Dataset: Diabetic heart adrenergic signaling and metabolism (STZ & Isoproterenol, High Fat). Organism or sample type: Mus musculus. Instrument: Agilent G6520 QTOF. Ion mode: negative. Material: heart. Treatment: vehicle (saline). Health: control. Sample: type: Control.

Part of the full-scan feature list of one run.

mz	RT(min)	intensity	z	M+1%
590.531	1.54	4.7e3	1	49
626.507	1.61	1.5e4	1	43
122.961	1.66	4.6e3	-	-
575.309	1.81	5.0e3	-	-
480.292	1.87	5.3e3	-	-
626.325	1.89	3.4e4	1	38
628.309	1.89	2.7e4	1	36
556.304	1.89	1.9e4	1	30
437.237	1.89	1.5e4	-	-
530.284	1.89	1.2e4	1	33
481.221	1.89	1.1e4	1	32
582.336	1.89	5.3e3	1	36
995.981	1.91	2.7e4	1	23
554.318	1.91	2.1e4	1	32
578.318	1.91	1.4e4	1	42
552.294	1.91	9.7e3	1	36
433.224	1.91	6.3e3	-	-
727.970	1.91	5.1e3	-	-
566.305	1.91	4.7e3	1	44
602.287	1.92	2.7e4	1	34
409.222	1.92	9.7e3	1	25
435.236	1.92	5.9e3	1	32
416.290	1.94	1.0e4	-	-
309.211	1.95	3.5e4	1	28
308.283	1.95	1.5e4	-	-
590.532	1.95	1.4e4	1	43
585.325	1.95	8.4e3	1	40
598.295	1.95	6.6e3	-	-
334.298	1.95	5.0e3	1	32
279.222	1.97	2.8e5	1	19
327.220	1.97	2.7e4	1	23
463.288	1.97	9.1e3	1	37
417.272	1.97	7.2e3	-	-
401.257	1.97	6.7e3	-	-
281.237	1.99	2.0e5	1	20
309.266	1.99	2.6e4	1	25
461.275	1.99	2.1e4	1	31
303.221	1.99	1.2e4	1	22
473.202	1.99	8.7e3	1	31
305.236	1.99	8.5e3	-	-
